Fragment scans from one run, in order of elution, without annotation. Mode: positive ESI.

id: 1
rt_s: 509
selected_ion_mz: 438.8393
mz_array: [421.0699, 403.0564, 393.2052, 393.0019, 392.1016, 391.0885, 385.1382, 375.1442, 351.0046, 333.0375, 314.9381, 302.9790, 291.0288, 279.0115, 276.9711, 270.0768, 269.0547, 267.0098, 265.0727, 263.0262, 253.0097, 251.1241, 236.9765, 225.0506, 213.0020, 211.0678, 171.1019, 153.0114]
intensity_array: [100, 30, 7, 20, 7, 11, 12, 15, 13, 9, 7, 51, 12, 8, 7, 9, 48, 10, 10, 7, 12, 8, 7, 12, 7, 47, 8, 8]

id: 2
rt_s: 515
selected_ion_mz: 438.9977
mz_array: [422.0222, 421.0603, 420.0746, 419.0242, 403.1046, 401.0543, 393.1273, 391.1009, 375.1061, 369.0096, 333.0293, 315.0261, 305.0351, 302.9698, 296.9781, 285.0426, 270.9707, 269.0428, 266.9878, 265.1088, 263.0540, 253.0420, 251.0881, 229.0572, 227.0807, 225.0859, 211.0750, 169.0061]
intensity_array: [25, 100, 14, 30, 42, 11, 29, 21, 13, 13, 12, 16, 17, 80, 12, 24, 12, 73, 16, 15, 14, 16, 17, 14, 13, 18, 36, 12]

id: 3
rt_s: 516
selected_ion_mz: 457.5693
mz_array: [441.0540, 440.0882, 439.0851, 438.1388, 437.0803, 422.1622, 421.0573, 419.0496, 411.1377, 410.0281, 409.1079, 403.0423, 393.1233, 391.0687, 368.9721, 357.0658, 333.0422, 313.0715, 299.0063, 297.0132, 281.0525, 277.0228, 269.0257, 266.9902, 252.9711, 243.0164, 225.0268, 177.0405]
intensity_array: [8, 26, 100, 22, 43, 12, 45, 12, 18, 7, 27, 7, 11, 9, 10, 8, 8, 14, 10, 8, 16, 9, 19, 7, 7, 13, 7, 8]

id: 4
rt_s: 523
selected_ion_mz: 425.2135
mz_array: [408.0952, 407.1114, 405.1124, 395.1600, 389.1084, 377.1208, 337.0702, 319.0676, 307.0358, 285.0797, 283.0235, 270.0608, 269.0424, 267.0892, 265.0326, 253.0298, 251.0343, 245.0677, 241.0220, 237.0402, 227.0166, 225.0588, 223.1020, 212.0746, 211.0600, 209.0366, 199.0185, 173.1171]
intensity_array: [14, 51, 9, 7, 9, 6, 9, 8, 8, 6, 8, 15, 100, 8, 9, 9, 9, 7, 7, 5, 6, 7, 6, 12, 64, 7, 9, 5]

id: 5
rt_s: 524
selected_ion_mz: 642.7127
mz_array: [625.3833, 624.3738, 555.2899, 554.2872, 531.2748, 530.2378, 515.2419, 514.2397, 513.2955, 512.2258, 497.2193, 496.2209, 495.2155, 494.2057, 479.1635, 478.2294, 476.2274, 412.1074, 402.0851, 390.1161, 384.0936, 373.0707, 372.0702, 362.0756, 358.1376, 344.1146, 259.9877, 236.0483]
intensity_array: [9, 9, 6, 24, 10, 38, 7, 19, 28, 100, 10, 46, 20, 65, 5, 11, 11, 15, 9, 7, 7, 8, 39, 11, 7, 5, 5, 19]

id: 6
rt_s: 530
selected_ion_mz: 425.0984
mz_array: [408.1582, 407.1106, 406.0781, 405.0753, 395.0966, 393.0968, 387.1364, 377.0562, 355.0747, 352.9113, 337.0383, 335.0332, 322.9901, 321.0236, 293.0416, 291.0112, 281.0599, 270.0343, 269.0268, 267.0321, 265.0421, 253.0511, 250.9896, 241.0339, 229.0337, 227.0127, 225.0375, 211.0780]
intensity_array: [8, 45, 32, 100, 21, 20, 10, 27, 10, 8, 14, 27, 10, 11, 9, 12, 10, 10, 51, 9, 14, 8, 10, 10, 11, 11, 20, 33]

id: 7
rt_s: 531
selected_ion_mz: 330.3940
mz_array: [313.2991, 313.0217, 312.2250, 312.1210, 310.2409, 296.0219, 295.2161, 294.8983, 294.1266, 293.8380, 293.1155, 283.8343, 282.1377, 281.0843, 272.9069, 268.1928, 256.1780, 255.1482, 254.9987, 254.0529, 243.8035, 226.0845, 214.9904, 204.1155, 185.0843, 159.0218, 149.1153, 125.8339]
intensity_array: [28, 8, 17, 88, 7, 4, 5, 20, 100, 15, 12, 3, 9, 9, 10, 13, 6, 12, 16, 10, 8, 4, 5, 4, 14, 9, 10, 7]

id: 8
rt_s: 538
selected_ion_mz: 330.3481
mz_array: [315.2409, 313.1160, 312.2215, 311.0762, 310.7986, 310.0878, 306.8338, 294.0977, 293.0535, 286.9585, 285.1242, 282.2098, 271.9163, 269.0967, 268.0930, 267.0839, 260.9775, 255.0582, 249.1401, 245.9904, 225.2093, 212.1144, 199.0526, 187.1086, 184.0842, 128.9593, 122.1404, 104.9588]
intensity_array: [11, 14, 35, 100, 13, 20, 7, 9, 9, 7, 5, 5, 5, 24, 25, 10, 10, 8, 11, 9, 6, 4, 8, 10, 12, 5, 8, 7]

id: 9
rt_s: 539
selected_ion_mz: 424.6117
mz_array: [407.0689, 406.0636, 405.0985, 404.0431, 393.0830, 390.0148, 387.0258, 386.0517, 377.0902, 353.0542, 337.0297, 335.0894, 333.0799, 292.9991, 288.9747, 283.0213, 281.0048, 269.0298, 268.0491, 266.9935, 262.9838, 252.9799, 229.0808, 227.0319, 213.0784, 211.0458, 209.0393, 171.1280]
intensity_array: [55, 25, 100, 62, 16, 9, 30, 73, 16, 25, 11, 12, 8, 10, 8, 11, 9, 11, 9, 17, 9, 15, 33, 10, 10, 10, 13, 11]

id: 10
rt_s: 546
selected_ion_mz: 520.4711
mz_array: [503.1760, 502.2025, 501.2319, 500.2022, 481.0217, 466.2728, 456.9968, 185.0582, 183.9600]
intensity_array: [19, 100, 3, 1, 1, 1, 1, 3, 90]

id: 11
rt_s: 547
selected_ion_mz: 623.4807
mz_array: [606.0859, 605.1775, 604.3943, 604.1865, 570.0848, 569.1401, 562.9911, 559.1893, 552.0792, 551.1352, 507.0603, 496.1208, 495.0869, 482.1947, 478.1840, 477.0623, 454.1283, 441.0832, 424.0078, 422.9646, 404.9280, 369.9796, 368.9810, 351.2116, 330.8971, 279.0480, 277.2045, 213.0138]
intensity_array: [12, 5, 6, 14, 9, 66, 7, 5, 40, 80, 5, 14, 39, 5, 6, 23, 5, 12, 11, 100, 5, 5, 45, 5, 5, 5, 5, 4]

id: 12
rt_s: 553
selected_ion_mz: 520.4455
mz_array: [503.1632, 502.1841, 457.0827, 443.1541, 184.9979, 183.9742]
intensity_array: [23, 100, 1, 1, 1, 27]

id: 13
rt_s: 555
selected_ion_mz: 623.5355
mz_array: [621.5689, 621.3050, 606.2306, 605.2104, 604.2490, 603.2955, 591.1530, 589.1252, 585.2007, 559.9950, 559.2799, 552.1686, 551.0544, 535.0790, 512.2712, 483.0841, 480.2083, 479.0749, 423.0477, 390.1316, 382.7429, 368.9586, 365.9639, 352.8900, 350.9905, 334.9512, 285.9918, 231.0225]
intensity_array: [16, 40, 29, 64, 32, 100, 13, 14, 22, 17, 27, 15, 18, 12, 15, 21, 65, 13, 42, 13, 12, 13, 12, 18, 14, 24, 13, 13]

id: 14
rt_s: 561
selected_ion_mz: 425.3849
mz_array: [408.1141, 407.1059, 406.1582, 389.1042, 337.0320, 323.0626, 319.0432, 309.0866, 295.0934, 285.0014, 283.0101, 278.9927, 267.0241, 245.0168, 244.0154, 230.0198, 229.0356, 227.0664, 212.0323, 211.0780, 209.0235, 187.0629, 179.0583, 173.0479, 171.0363, 169.0409, 161.1222, 156.0634]
intensity_array: [20, 77, 8, 11, 15, 14, 6, 5, 5, 7, 7, 7, 25, 13, 15, 19, 100, 25, 5, 12, 14, 5, 5, 5, 33, 30, 5, 7]

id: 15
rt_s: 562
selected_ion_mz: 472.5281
mz_array: [455.2148, 454.2073, 453.2138, 452.2005, 437.1091, 436.2154, 435.0216, 434.2160, 425.1243, 395.0217, 390.9973, 328.0459, 310.1874, 301.1219, 300.1332, 282.1826, 265.1275, 264.1466, 236.0630, 217.0534, 216.0668, 215.0394, 214.0418, 200.1111, 198.0497, 196.0267, 168.9937, 155.0193]
intensity_array: [21, 85, 13, 24, 3, 11, 2, 4, 3, 3, 2, 4, 2, 3, 16, 6, 4, 2, 2, 12, 100, 14, 87, 3, 25, 3, 2, 7]

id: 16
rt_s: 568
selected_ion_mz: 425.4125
mz_array: [408.0996, 407.0980, 406.0893, 405.0695, 390.0866, 389.1294, 371.1481, 337.0195, 320.0663, 319.0596, 305.0345, 300.9926, 277.0511, 267.0999, 265.0391, 263.0550, 249.0466, 245.0428, 244.0243, 243.0178, 229.0703, 227.0962, 225.0674, 211.0240, 209.0467, 177.1186, 171.0730, 169.0924]
intensity_array: [14, 45, 6, 9, 28, 100, 8, 7, 10, 29, 7, 6, 11, 25, 10, 7, 8, 10, 14, 7, 22, 6, 12, 26, 9, 8, 12, 7]

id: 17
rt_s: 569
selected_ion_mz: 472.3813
mz_array: [455.1226, 454.1985, 453.1254, 452.2882, 452.0936, 438.1113, 437.2875, 437.0090, 436.0381, 435.2667, 434.1018, 424.1270, 419.1109, 409.1569, 385.0077, 337.0749, 328.1841, 300.2414, 300.0801, 283.0423, 265.1809, 217.0484, 216.0464, 214.9950, 214.0356, 207.9947, 198.1017, 154.9829]
intensity_array: [66, 79, 63, 28, 33, 19, 7, 23, 14, 7, 7, 10, 10, 8, 13, 10, 10, 8, 11, 10, 7, 8, 57, 15, 100, 10, 20, 16]

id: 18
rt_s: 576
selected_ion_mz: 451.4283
mz_array: [434.0303, 433.1183, 432.8216, 432.4214, 432.1843, 431.2062, 416.1155, 415.1447, 413.1236, 408.2408, 403.2608, 395.1063, 391.1230, 387.0532, 351.1795, 343.1107, 315.0355, 295.0376, 279.1239, 277.0556, 276.2377, 242.8658, 236.2346, 235.1357, 226.9907, 155.0350, 151.1031, 149.0461]
intensity_array: [34, 42, 57, 14, 14, 100, 13, 16, 86, 15, 14, 27, 17, 24, 14, 24, 13, 10, 18, 67, 16, 12, 24, 15, 21, 11, 11, 22]

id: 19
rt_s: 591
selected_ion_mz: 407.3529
mz_array: [390.0544, 389.0612, 387.0507, 380.1488, 379.0140, 371.0768, 351.0998, 347.0631, 337.0471, 335.1201, 334.0774, 333.0721, 323.0304, 319.0515, 308.9912, 301.1258, 295.0217, 291.0887, 282.9678, 281.0791, 266.9944, 265.0179, 262.9457, 259.0397, 252.9501, 235.0402, 225.0774, 177.0473]
intensity_array: [18, 100, 23, 16, 33, 41, 13, 13, 66, 25, 14, 25, 23, 34, 17, 14, 15, 19, 25, 38, 13, 43, 22, 18, 15, 13, 17, 13]

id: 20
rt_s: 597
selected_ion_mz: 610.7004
mz_array: [550.1835, 499.2480, 498.2509, 481.2341, 480.2161, 236.0548]
intensity_array: [2, 30, 100, 14, 39, 4]

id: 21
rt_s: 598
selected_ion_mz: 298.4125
mz_array: [284.8859, 282.0516, 281.0800, 279.1451, 278.1155, 271.0220, 269.1156, 255.0843, 241.2706, 236.9906, 187.0215, 165.1472, 158.9904, 111.8954]
intensity_array: [5, 24, 9, 86, 39, 47, 100, 92, 13, 67, 30, 70, 40, 15]

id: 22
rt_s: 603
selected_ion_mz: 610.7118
mz_array: [499.2428, 498.2116, 481.2746, 480.2417, 237.0662, 236.0543]
intensity_array: [32, 100, 22, 65, 2, 4]

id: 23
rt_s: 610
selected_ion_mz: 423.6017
mz_array: [405.0710, 364.1577, 299.0426, 284.0387, 283.0237, 281.0123, 279.0240, 265.9854, 265.0355, 256.0250, 255.0201, 244.9969, 243.9638, 243.0155, 239.0810, 237.0122, 227.0061, 226.0245, 225.0052, 222.9687, 213.0905, 209.0416, 197.0464, 189.0709, 173.0440, 171.1024, 157.0769, 123.1232]
intensity_array: [8, 6, 12, 11, 100, 6, 9, 12, 75, 10, 34, 16, 45, 10, 8, 10, 8, 11, 53, 7, 8, 6, 20, 12, 19, 8, 6, 7]

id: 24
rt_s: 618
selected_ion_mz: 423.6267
mz_array: [409.0139, 406.1118, 405.0901, 403.0930, 395.1172, 387.0351, 352.9962, 335.0401, 307.1348, 298.9909, 297.0219, 284.0116, 283.0383, 267.1292, 266.0457, 265.0021, 255.0114, 247.0620, 245.0015, 244.0094, 243.0798, 238.9613, 233.0432, 229.0154, 224.9889, 197.0697, 187.0234, 173.0288]
intensity_array: [13, 16, 64, 16, 10, 16, 10, 12, 9, 25, 11, 15, 100, 13, 18, 64, 38, 12, 17, 46, 25, 10, 10, 9, 40, 21, 10, 10]

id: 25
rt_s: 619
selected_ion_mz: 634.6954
mz_array: [618.2572, 617.3186, 616.3259, 598.8406, 573.1312, 529.2264, 492.0749, 491.1486, 485.1488, 403.0577, 335.0481, 319.0807, 309.0525, 304.9875, 298.9978, 291.0722, 279.0857, 273.0884, 270.9306, 264.9973, 254.9219, 247.0587, 235.0253, 221.2251, 216.9917, 210.9218, 209.0545, 177.0437]
intensity_array: [22, 100, 2, 1, 7, 8, 2, 6, 3, 3, 12, 2, 4, 1, 3, 14, 1, 1, 2, 4, 2, 3, 1, 2, 1, 3, 1, 2]

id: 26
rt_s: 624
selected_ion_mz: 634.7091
mz_array: [618.3142, 617.3278, 616.6533, 616.4001, 615.2455, 614.2045, 573.2405, 529.2252, 492.1701, 491.0772, 485.1420, 397.2392, 353.0357, 335.1180, 334.9682, 317.1093, 309.0304, 299.0709, 292.2455, 292.0368, 291.0957, 283.0363, 278.9976, 273.0570, 255.0958, 235.0100, 220.8701, 210.9431]
intensity_array: [19, 100, 2, 3, 1, 1, 2, 6, 3, 10, 1, 2, 1, 2, 8, 2, 2, 2, 1, 3, 11, 1, 3, 1, 2, 1, 1, 1]

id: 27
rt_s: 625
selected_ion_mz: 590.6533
mz_array: [574.1929, 573.2737, 572.2664, 571.2211, 558.1166, 529.2911, 485.2155, 459.1690, 448.0309, 447.0502, 378.8541, 378.0275, 359.0681, 335.0930, 323.0593, 308.9862, 292.1772, 291.0964, 278.9924, 255.0741, 234.9062, 221.0200, 176.9701, 175.1077]
intensity_array: [16, 100, 2, 1, 1, 2, 2, 1, 3, 7, 1, 1, 1, 6, 1, 2, 2, 14, 1, 2, 1, 3, 3, 2]

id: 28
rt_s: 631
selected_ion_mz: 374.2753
mz_array: [357.0169, 356.0602, 347.0275, 346.0663, 330.1515, 303.0748, 300.0338, 290.0387, 275.9939, 250.0316, 249.0509, 247.9771, 247.0038, 231.0601, 221.0327, 213.1168, 211.9548, 205.1450, 200.0258, 187.9745, 184.0064, 182.0555, 177.0508, 175.0737, 169.9923, 163.0799, 147.0924, 144.0268]
intensity_array: [3, 100, 2, 38, 2, 2, 2, 3, 2, 2, 10, 3, 4, 4, 3, 3, 2, 5, 7, 2, 6, 2, 5, 15, 8, 2, 2, 5]

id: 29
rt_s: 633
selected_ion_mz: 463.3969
mz_array: [447.0173, 446.1037, 445.0714, 444.1361, 443.9575, 443.7114, 443.0904, 436.0988, 435.0384, 433.0818, 430.2414, 426.9856, 425.0837, 420.0107, 419.1155, 418.1155, 417.0562, 411.0614, 391.0571, 377.0022, 338.0852, 336.9733, 324.0589, 323.0258, 285.0561, 266.0531, 243.0280, 214.9913]
intensity_array: [16, 33, 70, 18, 33, 12, 88, 34, 64, 41, 14, 23, 31, 19, 11, 11, 11, 20, 10, 23, 13, 100, 12, 72, 12, 15, 15, 13]

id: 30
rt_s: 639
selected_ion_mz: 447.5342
mz_array: [434.1163, 430.2024, 429.9380, 429.1612, 428.1748, 427.1011, 419.7401, 417.0194, 412.0575, 411.1784, 410.1398, 409.0579, 404.1155, 398.9592, 391.1172, 376.9594, 375.0217, 372.0527, 370.9905, 361.2094, 323.1167, 321.8898, 320.9673, 320.1785, 307.9129, 306.9602, 303.0486, 265.1155]
intensity_array: [5, 8, 8, 24, 17, 14, 3, 16, 6, 4, 8, 7, 6, 3, 7, 4, 3, 4, 7, 9, 9, 4, 57, 5, 14, 100, 12, 3]

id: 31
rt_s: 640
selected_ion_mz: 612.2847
mz_array: [610.3679, 593.3185, 592.3258, 501.2436, 500.2607, 499.2398, 498.2609, 483.2437, 482.2597, 481.2372, 480.4016, 480.1945]
intensity_array: [1, 2, 1, 20, 100, 3, 15, 14, 40, 1, 1, 2]

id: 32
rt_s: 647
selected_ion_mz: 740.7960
mz_array: [723.5959, 722.5385, 721.4890, 720.5554, 704.6261, 704.1514, 694.4542, 684.4210, 601.2521, 571.2952, 483.3007, 481.3784, 480.3027, 479.0616, 478.2325, 442.0493, 441.1379, 424.1104, 423.1287, 412.9965, 391.0096, 377.0639, 320.0408, 300.2306, 293.0472, 231.0217, 227.0150, 224.0952]
intensity_array: [13, 46, 4, 6, 3, 2, 3, 2, 2, 3, 2, 26, 100, 2, 2, 2, 5, 4, 4, 2, 2, 3, 2, 2, 2, 1, 2, 2]

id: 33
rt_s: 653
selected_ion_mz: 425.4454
mz_array: [408.1358, 407.0984, 389.0579, 355.0642, 351.0489, 341.0376, 337.0356, 327.0494, 323.0851, 315.0251, 314.0737, 313.0374, 309.0834, 302.0093, 301.0107, 299.0424, 273.0563, 263.0623, 261.0032, 251.1111, 246.9820, 244.9946, 243.0186, 225.0686, 209.0735, 177.1707, 163.1125, 135.0390]
intensity_array: [31, 100, 18, 22, 8, 15, 21, 8, 11, 17, 5, 7, 6, 6, 23, 12, 7, 8, 13, 7, 6, 7, 15, 10, 8, 9, 6, 6]

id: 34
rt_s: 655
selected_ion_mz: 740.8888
mz_array: [723.5308, 722.5546, 721.6141, 721.4563, 720.5104, 709.5342, 704.5536, 703.5320, 702.5208, 667.4164, 641.1331, 595.5858, 481.3624, 480.3107, 478.2950, 462.2022, 441.1815, 440.1593, 438.2045, 425.2065, 423.0234, 422.0229, 405.0695, 363.0436, 347.1116, 316.9866, 314.8471, 213.0485]
intensity_array: [38, 63, 5, 23, 24, 4, 8, 5, 5, 4, 5, 3, 14, 100, 6, 5, 8, 4, 3, 3, 10, 4, 5, 6, 5, 4, 7, 3]

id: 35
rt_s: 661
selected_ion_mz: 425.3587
mz_array: [408.1612, 407.1130, 406.0383, 405.1036, 389.1074, 379.1858, 365.0959, 355.0078, 341.0062, 337.0243, 323.0453, 305.0711, 301.0176, 299.0473, 295.0291, 283.0148, 281.0638, 269.0534, 266.9988, 265.0309, 249.1133, 245.0203, 242.9866, 241.1124, 240.1103, 225.0361, 211.0953, 177.0705]
intensity_array: [17, 100, 13, 38, 13, 10, 10, 6, 6, 12, 10, 6, 8, 13, 7, 12, 12, 11, 10, 9, 18, 7, 8, 6, 6, 7, 6, 6]

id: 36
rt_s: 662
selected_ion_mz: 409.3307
mz_array: [392.1178, 391.1004, 389.0655, 321.9897, 321.0431, 310.0724, 309.0838, 307.0846, 303.0690, 295.0501, 293.0308, 291.0602, 283.0345, 269.0552, 268.0520, 267.0460, 265.0370, 263.0499, 251.0223, 249.0716, 227.0501, 223.0759, 213.0432, 211.0777, 209.0568, 199.0524, 195.0328, 185.0542]
intensity_array: [6, 28, 8, 8, 32, 8, 46, 18, 5, 13, 6, 7, 8, 10, 18, 100, 12, 12, 11, 6, 9, 7, 24, 7, 6, 5, 9, 10]

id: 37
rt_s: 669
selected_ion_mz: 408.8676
mz_array: [392.1270, 391.1158, 390.1210, 389.1641, 381.2307, 339.0538, 337.1257, 334.9988, 333.9807, 321.0525, 309.0963, 307.0463, 291.1034, 285.1503, 283.0768, 269.0548, 268.0570, 267.0427, 265.0627, 263.0388, 248.9945, 225.0495, 223.0654, 213.0761, 211.0425, 209.0731, 200.9745, 159.0203]
intensity_array: [5, 38, 6, 16, 8, 5, 5, 5, 10, 11, 7, 5, 4, 5, 5, 11, 37, 100, 5, 6, 5, 7, 6, 6, 16, 16, 5, 4]

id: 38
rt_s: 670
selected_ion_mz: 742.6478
mz_array: [725.5118, 725.2659, 724.5741, 723.5466, 722.5441, 710.4533, 707.5963, 706.3810, 705.4827, 704.5207, 694.4726, 685.2782, 681.4138, 516.2173, 508.1433, 499.2308, 498.2015, 484.2001, 482.3011, 481.2775, 480.2791, 478.2865, 468.2159, 449.0421, 427.1278, 425.1038, 318.1867, 233.0174]
intensity_array: [26, 14, 96, 55, 78, 13, 8, 9, 10, 13, 9, 9, 7, 14, 9, 9, 9, 21, 14, 26, 100, 13, 7, 10, 20, 31, 16, 9]

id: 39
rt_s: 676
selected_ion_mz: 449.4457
mz_array: [433.0427, 431.0428, 430.7232, 429.0847, 423.2099, 413.0527, 403.7430, 403.0048, 389.2720, 359.8984, 335.9697, 335.0811, 323.0834, 320.9880, 319.9718, 319.0124, 318.0979, 317.2459, 317.0112, 308.7725, 306.9917, 289.2723, 259.2719, 251.1139, 247.9594, 223.9904, 207.0235, 201.9595]
intensity_array: [17, 54, 19, 12, 5, 10, 20, 9, 11, 7, 38, 50, 4, 4, 21, 100, 52, 8, 5, 6, 30, 6, 16, 3, 16, 7, 11, 10]

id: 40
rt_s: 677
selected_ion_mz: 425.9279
mz_array: [409.1054, 408.1142, 407.0941, 406.1584, 391.0777, 373.1595, 366.1204, 365.1189, 339.0493, 337.0172, 325.0548, 321.0485, 307.1188, 300.9966, 298.9708, 293.0665, 285.0489, 282.9844, 273.0888, 267.0370, 249.0067, 219.1268, 211.0859, 205.0513, 191.0253, 189.0697, 183.0634, 163.0635]
intensity_array: [100, 22, 81, 12, 86, 23, 18, 66, 29, 13, 17, 28, 18, 25, 13, 11, 81, 18, 12, 75, 27, 14, 18, 18, 21, 12, 12, 12]

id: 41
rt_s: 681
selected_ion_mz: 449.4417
mz_array: [433.3365, 431.1927, 430.1048, 429.1038, 420.0533, 417.0596, 411.2040, 410.9981, 406.3344, 404.0753, 390.0737, 377.0216, 368.1933, 363.1531, 358.9656, 339.0287, 335.0373, 332.9601, 322.9680, 319.9849, 319.0392, 318.0623, 317.0768, 308.1169, 294.0842, 247.9904, 206.9391, 193.8876]
intensity_array: [16, 47, 46, 100, 12, 17, 12, 15, 14, 21, 16, 15, 18, 16, 34, 13, 87, 33, 22, 18, 83, 57, 17, 18, 12, 14, 17, 22]

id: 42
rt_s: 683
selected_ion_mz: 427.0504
mz_array: [410.1168, 409.1023, 408.1264, 407.1072, 392.1601, 391.0991, 389.1170, 381.1695, 379.1800, 365.0745, 339.0587, 337.0312, 325.0881, 321.0391, 319.0412, 301.0320, 299.0795, 293.0746, 285.0424, 283.0551, 281.0419, 267.0735, 265.0095, 249.0116, 231.0862, 213.0606, 191.0030, 161.0148]
intensity_array: [10, 60, 36, 100, 6, 25, 12, 7, 11, 13, 7, 7, 7, 7, 7, 16, 10, 6, 26, 22, 9, 13, 9, 10, 7, 6, 7, 6]

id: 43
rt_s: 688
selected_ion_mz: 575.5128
mz_array: [558.3031, 557.2443, 556.2200, 555.3304, 544.2074, 534.1117, 532.0667, 528.3502, 527.0264, 497.0123, 495.1458, 487.1942, 471.1830, 457.2251, 456.1519, 455.2099, 432.0146, 412.1627, 411.0812, 403.0648, 397.0881, 394.0851, 393.0939, 330.9601, 319.1654, 314.9861, 307.0144, 282.9751]
intensity_array: [14, 16, 6, 9, 5, 5, 5, 5, 7, 4, 32, 6, 4, 6, 21, 100, 4, 4, 8, 5, 5, 5, 13, 5, 4, 4, 4, 5]

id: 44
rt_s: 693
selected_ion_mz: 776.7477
mz_array: [759.5674, 758.6146, 757.6608, 756.9202, 756.6607, 755.7245, 743.6168, 742.5757, 741.6212, 741.4522, 740.6605, 694.4448, 693.4775, 650.3630, 649.3627, 503.2534, 502.2266, 480.2629, 479.1000, 329.1895, 328.1766, 300.2114, 292.1042]
intensity_array: [46, 100, 6, 1, 8, 2, 2, 5, 1, 2, 3, 4, 3, 1, 3, 2, 4, 1, 1, 3, 17, 4, 1]

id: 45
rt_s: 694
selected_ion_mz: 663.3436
mz_array: [646.3831, 645.2812, 644.3882, 643.3192, 642.2866, 629.4073, 627.3506, 607.3362, 552.1977, 551.1989, 545.2349, 544.2897, 543.3164, 535.1682, 529.2112, 517.1818, 499.2640, 495.1457, 491.2051, 489.1519, 483.0409, 465.0413, 464.1328, 463.0583, 447.1642, 445.1164, 419.0842, 283.1784]
intensity_array: [5, 10, 7, 16, 6, 8, 8, 20, 6, 26, 9, 26, 100, 8, 5, 8, 8, 7, 8, 6, 4, 8, 4, 6, 5, 12, 5, 10]

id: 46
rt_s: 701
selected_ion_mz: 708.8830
mz_array: [692.4616, 691.5834, 690.5775, 688.4310, 570.4607, 569.4317, 568.4105, 567.4752, 554.3701, 553.4406, 552.3302, 550.3751, 545.3889, 543.3119, 536.3065, 534.3384, 527.3237, 502.3245, 498.2444, 448.2293, 409.1979, 408.1389, 377.1904, 316.1744, 267.0703, 253.0252, 251.9984, 209.0073]
intensity_array: [3, 18, 42, 4, 3, 23, 76, 12, 9, 45, 100, 8, 4, 10, 3, 4, 4, 3, 4, 3, 3, 4, 3, 3, 7, 3, 6, 3]

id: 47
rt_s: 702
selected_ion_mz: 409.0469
mz_array: [392.1354, 391.1201, 389.0878, 381.0937, 373.1126, 339.0403, 325.0750, 321.0150, 307.0848, 302.9853, 299.0300, 298.0753, 297.1727, 293.0620, 285.0393, 284.0399, 283.0593, 278.9933, 269.0571, 267.0175, 265.0873, 263.0323, 245.0191, 227.0234, 225.0991, 223.0390, 213.0426, 211.0241]
intensity_array: [39, 100, 25, 13, 17, 20, 14, 19, 13, 14, 41, 12, 13, 15, 34, 15, 23, 14, 35, 16, 14, 14, 17, 30, 12, 13, 21, 31]

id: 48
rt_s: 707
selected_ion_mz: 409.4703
mz_array: [392.0974, 391.1244, 321.1439, 285.0677, 280.9615, 270.0440, 269.0596, 267.0407, 265.9922, 265.0116, 253.0089, 251.0583, 249.0127, 245.0142, 240.9963, 236.9882, 227.1053, 226.0868, 225.0139, 215.0500, 213.0422, 212.0684, 211.0556, 199.0990, 175.1170, 172.9872, 155.0360, 123.0529]
intensity_array: [9, 26, 8, 9, 5, 21, 100, 8, 4, 6, 7, 11, 4, 7, 4, 5, 6, 4, 4, 7, 5, 18, 62, 8, 6, 6, 5, 7]

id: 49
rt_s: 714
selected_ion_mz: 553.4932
mz_array: [537.0456, 536.5006, 536.1981, 534.3120, 533.9980, 533.0724, 506.2722, 498.5908, 448.8109, 426.9281, 420.9763, 420.0426, 419.0463, 418.9436, 411.9352, 409.0526, 402.9217, 394.9296, 391.1786, 372.1661, 332.1169, 324.9593, 323.9282, 308.8490, 274.0844, 268.0530, 239.9278, 176.9909]
intensity_array: [4, 4, 3, 4, 3, 8, 3, 5, 3, 2, 4, 26, 16, 100, 6, 6, 4, 5, 3, 5, 4, 3, 3, 4, 2, 3, 2, 5]

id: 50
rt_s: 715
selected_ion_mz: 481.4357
mz_array: [468.4283, 465.2335, 464.1688, 463.9994, 463.1279, 462.1917, 461.0206, 460.3407, 449.0286, 447.0274, 445.1006, 419.9458, 410.0026, 409.2855, 407.0502, 404.9839, 393.2215, 389.0181, 386.9907, 365.0397, 357.0059, 356.0454, 355.0504, 284.9593, 282.9595, 278.0844, 266.9905, 224.9915]
intensity_array: [2, 4, 3, 4, 13, 8, 12, 2, 3, 5, 4, 3, 6, 2, 6, 3, 6, 2, 3, 4, 2, 32, 100, 2, 3, 2, 3, 2]

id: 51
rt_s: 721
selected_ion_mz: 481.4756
mz_array: [464.1600, 463.1064, 462.1920, 462.0611, 461.2133, 460.9578, 449.1425, 447.9274, 447.1402, 436.1473, 435.1435, 433.0740, 432.1285, 422.0540, 421.1227, 410.2442, 410.0023, 409.0150, 407.0889, 405.0481, 369.9918, 365.1585, 357.0864, 356.0807, 355.0693, 337.0137, 283.0680, 224.9206]
intensity_array: [17, 42, 5, 18, 21, 24, 5, 6, 18, 8, 28, 7, 8, 12, 43, 9, 5, 5, 12, 18, 6, 12, 18, 18, 100, 6, 10, 8]

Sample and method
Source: Fungi
Instrument: amaZon X
Preparation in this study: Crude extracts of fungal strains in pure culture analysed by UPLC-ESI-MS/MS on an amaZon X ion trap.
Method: UPLC-ESI-MS/MS, amaZon X
Setting: root endosphere isolate
Material: crude extract of pure fungal culture
Data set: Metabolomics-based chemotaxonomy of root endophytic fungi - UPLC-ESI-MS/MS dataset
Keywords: Endophytes, Fungi
Repository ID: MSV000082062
